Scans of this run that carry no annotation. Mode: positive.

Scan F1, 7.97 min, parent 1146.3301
mz_array <- c(221.0843, 223.0610, 267.0007, 281.0496, 297.0851, 341.0156, 355.0691, 371.1000, 415.0362, 429.0877, 445.1172, 503.1048, 519.1438, 577.1339, 651.1365, 873.2070, 889.2126, 1111.2794, 1146.3215)
intensity_array <- c(1, 1, 1, 2, 1, 3, 11, 12, 1, 10, 9, 4, 2, 1, 1, 1, 1, 12, 100)

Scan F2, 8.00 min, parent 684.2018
mz_array <- c(147.0661, 207.0340, 221.0848, 266.9977, 281.0502, 295.1028, 324.9879, 341.0182, 355.0703, 400.9832, 429.0893, 445.1233, 475.0051, 489.0542, 651.1561, 682.0163, 684.2028)
intensity_array <- c(1, 2, 4, 1, 3, 1, 1, 15, 9, 2, 24, 1, 1, 1, 1, 1, 100)

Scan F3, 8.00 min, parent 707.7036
mz_array <- c(59.0647, 88.1126, 184.0752, 262.2591, 264.2663, 264.2812, 566.5706, 584.5755, 592.5312, 602.5850, 608.5970, 620.5891, 620.6047, 630.6108, 646.6168, 648.6552, 690.5247, 705.3901, 707.6971)
intensity_array <- c(3, 18, 5, 1, 1, 1, 1, 3, 1, 18, 2, 1, 5, 4, 1, 1, 1, 1, 100)

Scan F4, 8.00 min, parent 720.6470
mz_array <- c(74.0998, 83.0863, 100.1133, 101.1092, 184.0719, 264.2740, 265.2584, 313.1418, 325.3125, 348.2352, 579.5265, 579.5515, 585.5877, 603.5687, 603.5867, 603.6080, 605.5477, 621.5844, 621.6145, 629.6033, 629.6260, 647.6188, 660.4974, 685.6887, 703.5191, 703.6706, 703.7260, 720.6467)
intensity_array <- c(4, 4, 20, 5, 20, 7, 4, 5, 7, 3, 50, 13, 4, 3, 13, 4, 96, 5, 9, 25, 3, 7, 14, 9, 10, 7, 6, 100)

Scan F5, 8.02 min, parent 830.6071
mz_array <- c(164.0054, 184.0731, 185.0757, 186.0752, 491.2546, 633.5219, 633.5911, 642.5963, 643.5250, 644.5278, 650.6319, 651.6446, 667.5930, 689.5621, 689.5898, 689.6526, 731.4820, 770.5344, 772.6096, 774.5300, 774.5591, 787.5560, 813.6982, 827.9532, 830.6030)
intensity_array <- c(1, 8, 2, 1, 1, 1, 1, 1, 1, 2, 1, 1, 1, 1, 2, 1, 1, 17, 1, 3, 1, 11, 3, 1, 100)

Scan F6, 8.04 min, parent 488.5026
mz_array <- c(88.1118, 89.0621, 107.0699, 133.0827, 165.0912, 275.2512, 275.2621, 289.2739, 430.3633, 430.3919, 453.3518, 453.4254, 471.3145, 471.3332, 471.4685, 488.5001)
intensity_array <- c(1, 16, 35, 3, 3, 5, 3, 14, 3, 1, 3, 5, 8, 5, 23, 100)

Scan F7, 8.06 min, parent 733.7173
mz_array <- c(88.1133, 184.0725, 262.2533, 264.2691, 272.1075, 282.2789, 286.2464, 313.2729, 314.2762, 341.3053, 342.3069, 364.2620, 369.3395, 370.3397, 392.2912, 393.2984, 420.3225, 421.3265, 437.2810, 448.3541, 493.3401, 591.5760, 592.5712, 610.5908, 628.6002, 646.6099, 715.5712, 733.7141)
intensity_array <- c(28, 2, 1, 3, 1, 1, 1, 13, 12, 5, 5, 2, 2, 4, 3, 3, 8, 10, 2, 1, 1, 2, 13, 2, 24, 13, 1, 100)

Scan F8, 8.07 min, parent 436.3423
mz_array <- c(88.1143, 149.0241, 167.0356, 275.1610, 279.1486, 279.1698, 391.2817, 391.2986, 401.2263, 401.2900, 401.3338, 419.3160, 436.3461)
intensity_array <- c(4, 42, 14, 8, 7, 4, 30, 17, 5, 8, 5, 27, 100)

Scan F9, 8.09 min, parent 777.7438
mz_array <- c(132.1385, 184.0730, 185.0768, 367.3215, 393.2866, 580.5419, 777.7496)
intensity_array <- c(90, 100, 17, 5, 5, 5, 64)

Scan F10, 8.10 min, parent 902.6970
mz_array <- c(184.0720, 761.6276, 761.6553, 815.6967, 844.6772, 902.6998)
intensity_array <- c(13, 1, 1, 28, 41, 100)

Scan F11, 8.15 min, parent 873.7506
mz_array <- c(184.0724, 815.6993, 873.7476)
intensity_array <- c(13, 100, 25)

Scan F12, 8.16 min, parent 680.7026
mz_array <- c(59.0635, 88.1133, 309.3273, 310.3103, 327.3376, 495.2668, 551.3275, 593.5960, 607.3856, 635.6060, 663.4495, 680.7012)
intensity_array <- c(1, 18, 1, 2, 1, 2, 2, 15, 2, 1, 12, 100)

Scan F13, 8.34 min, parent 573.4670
mz_array <- c(59.0633, 258.2563, 285.2487, 313.2742, 314.2777, 536.7770, 538.5242, 556.5360, 556.5675, 571.5139, 573.4658)
intensity_array <- c(25, 2, 1, 19, 18, 2, 56, 37, 2, 2, 100)

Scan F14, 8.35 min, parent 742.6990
mz_array <- c(88.1139, 287.2401, 341.2981, 352.3650, 467.3734, 469.3561, 469.3764, 553.4887, 593.5837, 601.5150, 627.5353, 684.6458, 689.5021, 707.5020, 707.5328, 707.5734, 707.6117, 725.5205, 725.5804, 742.7093)
intensity_array <- c(9, 5, 7, 2, 12, 10, 16, 13, 7, 27, 78, 5, 4, 28, 2, 10, 2, 38, 3, 100)

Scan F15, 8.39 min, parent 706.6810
mz_array <- c(59.0643, 264.2683, 612.6082, 630.6160, 648.6263, 704.4193, 706.6791)
intensity_array <- c(32, 2, 1, 11, 3, 2, 100)

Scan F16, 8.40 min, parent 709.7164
mz_array <- c(59.0628, 88.1137, 252.2682, 264.2679, 282.2767, 586.5944, 604.6014, 622.6134, 630.6221, 632.6212, 648.6315, 650.6301, 709.7136)
intensity_array <- c(2, 27, 1, 3, 1, 1, 19, 8, 1, 2, 1, 1, 100)

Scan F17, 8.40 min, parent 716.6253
mz_array <- c(264.2683, 282.2818, 313.2762, 339.2786, 341.3026, 356.9704, 367.3205, 389.3020, 415.3413, 443.3531, 575.5159, 600.6342, 601.5096, 612.6062, 612.6179, 630.6144, 630.6769, 648.6296, 681.5864, 699.5797, 699.6093, 716.6193)
intensity_array <- c(22, 9, 3, 2, 16, 3, 5, 8, 12, 6, 2, 3, 14, 3, 4, 100, 3, 38, 47, 21, 12, 100)

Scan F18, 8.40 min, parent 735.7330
mz_array <- c(88.1142, 264.2688, 282.2784, 612.6100, 630.6181, 648.6256, 735.7325)
intensity_array <- c(37, 5, 1, 2, 32, 16, 100)

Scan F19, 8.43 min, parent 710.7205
mz_array <- c(88.1134, 89.1155, 264.2692, 265.2733, 283.2832, 587.5981, 604.6088, 605.6071, 622.6177, 623.6159, 631.6290, 633.6180, 634.6210, 644.5841, 651.6483, 692.5527, 693.5377, 708.4136, 710.7200)
intensity_array <- c(23, 4, 2, 1, 1, 1, 2, 15, 1, 6, 1, 1, 1, 1, 1, 1, 1, 1, 100)

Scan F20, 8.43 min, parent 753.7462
mz_array <- c(132.1154, 132.1376, 364.2774, 389.3020, 630.6301, 650.6447, 670.5991, 671.6146, 753.7413)
intensity_array <- c(2, 100, 3, 3, 4, 4, 14, 74, 87)

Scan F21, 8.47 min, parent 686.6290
mz_array <- c(385.3306, 651.5933, 669.6031)
intensity_array <- c(100, 70, 50)

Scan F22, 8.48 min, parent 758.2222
mz_array <- c(147.0641, 207.0309, 221.0837, 266.9986, 281.0501, 295.1021, 326.9655, 341.0168, 355.0699, 415.0333, 429.0879, 475.0019, 503.1066, 741.2019, 758.2193)
intensity_array <- c(1, 1, 3, 1, 14, 1, 1, 6, 5, 5, 9, 1, 12, 1, 100)

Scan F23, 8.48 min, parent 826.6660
mz_array <- c(264.2707, 278.2852, 621.6150, 628.6324, 628.6542, 646.6461, 664.6674, 685.6368, 767.5881, 808.6993, 826.6656)
intensity_array <- c(1, 2, 2, 1, 1, 7, 1, 1, 11, 15, 100)

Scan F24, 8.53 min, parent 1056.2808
mz_array <- c(266.9974, 281.0493, 297.0817, 341.0168, 355.0692, 371.1007, 429.0863, 445.1181, 503.1045, 519.1372, 1056.2727)
intensity_array <- c(1, 2, 1, 3, 11, 15, 7, 10, 2, 2, 100)

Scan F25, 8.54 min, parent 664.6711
mz_array <- c(59.0634, 88.1145, 132.1378, 278.2854, 279.2863, 282.2709, 298.2819, 341.2968, 439.2009, 495.2635, 496.2681, 549.4904, 551.3150, 552.3271, 563.4088, 565.5650, 577.4254, 608.3925, 629.5353, 646.5687, 646.6140, 646.6430, 647.4257, 647.4545, 647.5380, 647.5834, 647.6782, 664.6735)
intensity_array <- c(14, 3, 3, 4, 3, 2, 2, 2, 2, 4, 6, 35, 3, 10, 2, 5, 3, 11, 15, 2, 5, 14, 2, 2, 13, 2, 25, 100)

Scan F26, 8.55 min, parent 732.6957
mz_array <- c(59.0635, 102.1316, 184.0735, 313.2678, 414.3661, 591.5385, 591.6058, 617.5388, 631.6182, 633.6216, 633.6535, 647.6016, 656.6193, 656.6382, 672.6305, 674.6324, 697.6379, 732.6964)
intensity_array <- c(7, 1, 11, 1, 1, 2, 1, 1, 1, 1, 1, 1, 1, 3, 1, 1, 1, 100)

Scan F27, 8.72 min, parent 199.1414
mz_array <- c(54.9891, 55.0603, 57.9373, 69.0744, 74.0981, 85.9425, 97.9925, 98.9631, 98.9757, 100.0793, 113.9845, 115.0512, 116.9487, 138.9691, 139.0861, 140.0012, 157.0968, 157.1293, 157.9749, 158.0109, 180.9774, 181.0072, 181.0897, 181.1185, 181.9768, 182.0827, 182.1125, 199.1438)
intensity_array <- c(6, 7, 7, 4, 12, 5, 7, 18, 50, 4, 8, 5, 14, 5, 7, 9, 20, 4, 69, 39, 24, 4, 5, 11, 3, 5, 6, 100)

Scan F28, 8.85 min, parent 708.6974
mz_array <- c(59.0644, 264.2671, 614.6210, 632.6339, 650.6428, 706.4258, 708.6946)
intensity_array <- c(35, 3, 1, 14, 4, 2, 100)

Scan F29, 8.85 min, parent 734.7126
mz_array <- c(59.0638, 184.0722, 264.2696, 392.3953, 615.6273, 632.6302, 633.6341, 635.6520, 658.6390, 674.6286, 734.7123)
intensity_array <- c(8, 3, 1, 1, 2, 2, 10, 1, 2, 1, 100)

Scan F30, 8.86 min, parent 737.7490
mz_array <- c(88.1137, 264.2674, 614.6209, 632.6324, 650.6426, 737.7461)
intensity_array <- c(56, 7, 3, 45, 22, 100)

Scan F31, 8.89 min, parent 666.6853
mz_array <- c(59.0641, 88.1131, 102.1228, 102.1292, 369.3416, 393.2440, 551.5005, 631.6123, 649.6467, 666.6810)
intensity_array <- c(11, 4, 1, 2, 2, 3, 16, 3, 1, 100)

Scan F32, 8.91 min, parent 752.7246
mz_array <- c(88.1122, 102.1285, 103.0862, 103.1326, 264.2703, 361.2771, 389.3074, 611.5295, 632.6316, 633.6360, 635.6337, 650.6426, 651.6496, 695.3307, 710.3973, 711.3796, 734.7048, 735.6268, 752.7134)
intensity_array <- c(3, 19, 2, 4, 3, 2, 3, 3, 12, 8, 6, 5, 3, 2, 2, 100, 2, 3, 10)

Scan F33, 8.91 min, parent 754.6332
mz_array <- c(379.3759, 391.3208, 613.5419, 632.6343, 633.6412, 651.6445, 672.6232, 695.4637, 695.5109, 712.3928, 713.3824, 737.6688)
intensity_array <- c(2, 4, 2, 2, 7, 8, 100, 5, 3, 3, 33, 3)

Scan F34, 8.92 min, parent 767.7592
mz_array <- c(59.0619, 86.0969, 88.1147, 117.1053, 118.1230, 132.1368, 264.2680, 626.5234, 632.6195, 632.6463, 650.6566, 673.6171, 709.3557, 709.3903, 749.6869, 750.6428, 767.7574)
intensity_array <- c(1, 2, 1, 1, 51, 1, 2, 2, 3, 4, 3, 1, 3, 4, 5, 3, 100)

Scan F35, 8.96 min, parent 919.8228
mz_array <- c(184.0725, 832.7137, 861.7350, 919.8107)
intensity_array <- c(6, 100, 4, 12)

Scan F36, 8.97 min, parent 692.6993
mz_array <- c(59.0636, 347.1765, 348.1776, 403.2431, 404.2473, 460.3071, 577.5195, 674.6750, 675.5005, 675.6104, 692.7010)
intensity_array <- c(8, 2, 3, 2, 2, 1, 51, 2, 4, 1, 100)

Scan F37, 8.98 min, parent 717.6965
mz_array <- c(59.0639, 184.0737, 357.2769, 429.3070, 430.3099, 575.4877, 602.5222, 700.5965, 717.6941)
intensity_array <- c(7, 2, 1, 1, 1, 1, 1, 36, 100)

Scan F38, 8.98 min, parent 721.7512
mz_array <- c(59.0626, 88.1135, 184.0715, 313.2866, 314.2837, 368.3902, 397.2729, 419.3416, 449.3817, 580.5383, 606.5510, 606.5711, 606.5939, 634.6421, 634.6716, 635.6264, 635.6601, 652.6479, 653.6566, 658.6533, 676.6616, 676.6772, 686.6127, 686.6511, 704.5883, 704.6259, 719.4374, 721.7459)
intensity_array <- c(3, 25, 3, 2, 3, 2, 11, 2, 2, 5, 5, 5, 1, 9, 1, 1, 6, 2, 13, 12, 5, 3, 19, 3, 2, 4, 1, 100)

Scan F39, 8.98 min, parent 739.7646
mz_array <- c(88.1132, 634.6465, 652.6611, 704.5696, 739.7643)
intensity_array <- c(30, 7, 20, 1, 100)

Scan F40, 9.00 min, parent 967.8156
mz_array <- c(184.0735, 634.6423, 653.6592, 683.5428, 685.5375, 685.5703, 836.6353, 909.7523, 949.7905, 949.8557, 967.8113)
intensity_array <- c(10, 1, 1, 1, 1, 2, 1, 10, 1, 1, 100)

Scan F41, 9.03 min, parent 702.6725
mz_array <- c(59.0628, 95.0885, 268.2984, 311.2557, 313.2735, 319.2982, 336.3186, 337.2786, 338.3318, 339.2928, 348.3203, 350.3358, 363.2894, 364.2663, 387.2872, 391.3228, 417.3351, 419.3585, 519.3726, 561.5197, 667.6340, 684.5829, 684.6026, 684.6624, 685.4625, 685.4990, 685.6053, 685.6501)
intensity_array <- c(23, 3, 10, 3, 15, 5, 5, 4, 7, 15, 6, 4, 26, 7, 6, 15, 75, 5, 4, 3, 5, 7, 4, 36, 6, 3, 39, 100)

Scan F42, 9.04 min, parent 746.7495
mz_array <- c(59.0643, 88.1137, 102.1280, 184.0733, 313.2737, 339.2905, 351.3455, 352.3537, 363.2916, 395.3607, 397.3635, 421.3650, 423.3878, 425.3583, 449.3851, 449.4049, 473.3990, 551.5129, 605.5500, 631.5451, 631.5651, 645.5936, 711.6289, 728.6977, 729.5424, 729.5880, 729.6340, 744.1776)
intensity_array <- c(5, 13, 24, 62, 4, 6, 8, 4, 9, 5, 4, 7, 8, 7, 6, 7, 6, 4, 100, 6, 14, 7, 67, 6, 10, 5, 39, 4)

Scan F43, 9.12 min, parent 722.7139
mz_array <- c(59.0636, 102.1272, 184.0698, 319.2147, 369.3440, 421.3331, 425.3606, 425.3849, 453.3882, 467.4085, 477.3965, 605.5430, 607.5415, 607.5663, 646.6530, 663.4472, 664.6271, 687.6097, 687.7519, 704.6210, 704.6915, 705.5020, 705.5419, 705.5891, 705.6125, 705.6516, 705.7444, 722.7108)
intensity_array <- c(9, 1, 2, 1, 1, 1, 1, 1, 2, 1, 1, 1, 2, 5, 3, 1, 1, 2, 1, 1, 5, 8, 1, 2, 3, 2, 2, 100)

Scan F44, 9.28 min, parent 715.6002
mz_array <- c(59.0625, 165.0906, 177.1658, 179.1060, 205.1187, 269.2261, 429.3714, 499.4145, 521.4307, 539.4424, 600.5025, 697.5879, 715.5973)
intensity_array <- c(1, 28, 1, 1, 1, 5, 12, 6, 1, 1, 1, 8, 100)

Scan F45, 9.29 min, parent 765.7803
mz_array <- c(59.0633, 88.1137, 102.1298, 184.0736, 264.2688, 282.2808, 580.5342, 642.6527, 660.6628, 678.6741, 705.4896, 707.5360, 748.7118, 765.7779)
intensity_array <- c(1, 16, 1, 1, 1, 1, 2, 1, 12, 8, 1, 1, 1, 100)

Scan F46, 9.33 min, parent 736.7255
mz_array <- c(59.0642, 74.0988, 179.0005, 184.0723, 194.9956, 431.2831, 433.2622, 447.2780, 449.2925, 463.3826, 465.3916, 467.4087, 491.4082, 493.4218, 495.4437, 519.4382, 521.4590, 547.4739, 660.6686, 683.5630, 701.5735, 701.6442, 718.5715, 718.5924, 718.6928, 719.5141, 719.5897, 736.7263)
intensity_array <- c(7, 1, 9, 2, 2, 15, 2, 1, 2, 3, 2, 25, 7, 2, 9, 10, 1, 3, 2, 8, 48, 1, 1, 2, 1, 1, 14, 100)

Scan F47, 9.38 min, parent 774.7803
mz_array <- c(88.1133, 184.0722, 264.2691, 313.2725, 492.4778, 502.4961, 518.4921, 520.5098, 633.5672, 659.5790, 659.6158, 687.6808, 739.6579, 756.7147, 757.6366, 757.6679, 774.7753)
intensity_array <- c(11, 5, 1, 1, 1, 1, 1, 2, 1, 1, 1, 1, 3, 4, 1, 2, 100)

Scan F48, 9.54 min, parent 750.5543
mz_array <- c(88.1127, 313.2710, 339.2883, 364.2667, 387.2881, 451.4142, 477.4296, 481.4166, 715.5834, 715.6588, 715.7072, 733.6255, 733.6642, 750.5546)
intensity_array <- c(7, 2, 11, 1, 2, 12, 2, 1, 2, 33, 1, 1, 3, 100)

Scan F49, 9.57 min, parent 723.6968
mz_array <- c(59.0633, 249.2511, 452.4052, 548.4837, 577.5076, 578.4999, 578.5307, 579.5326, 608.5796, 706.4927, 706.6942, 706.7347, 721.1574, 723.6965)
intensity_array <- c(11, 2, 2, 1, 2, 4, 2, 1, 4, 5, 3, 2, 1, 100)

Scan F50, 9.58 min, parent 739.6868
mz_array <- c(59.0631, 118.1214, 180.9957, 311.2266, 327.2881, 467.4045, 467.4304, 494.4176, 495.4428, 496.4467, 521.4595, 522.4624, 522.4977, 524.4756, 551.5123, 552.4938, 552.5204, 703.6987, 704.6631, 721.7217, 721.7526, 722.4903, 739.6772)
intensity_array <- c(5, 1, 1, 1, 1, 1, 1, 2, 1, 11, 2, 8, 2, 1, 2, 2, 2, 1, 2, 4, 2, 9, 100)

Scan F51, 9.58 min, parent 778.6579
mz_array <- c(221.0469, 237.0425, 461.2899, 473.3275, 481.4287, 489.3332, 491.3434, 507.4449, 519.4391, 535.4715, 725.6136, 731.5912, 743.6205, 760.6421, 761.6358, 778.6574)
intensity_array <- c(11, 3, 4, 19, 3, 2, 5, 4, 2, 2, 6, 2, 79, 2, 12, 100)

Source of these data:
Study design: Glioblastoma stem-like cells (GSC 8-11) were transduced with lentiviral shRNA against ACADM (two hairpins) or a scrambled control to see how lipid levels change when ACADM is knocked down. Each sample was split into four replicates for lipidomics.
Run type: pooled QC
Study: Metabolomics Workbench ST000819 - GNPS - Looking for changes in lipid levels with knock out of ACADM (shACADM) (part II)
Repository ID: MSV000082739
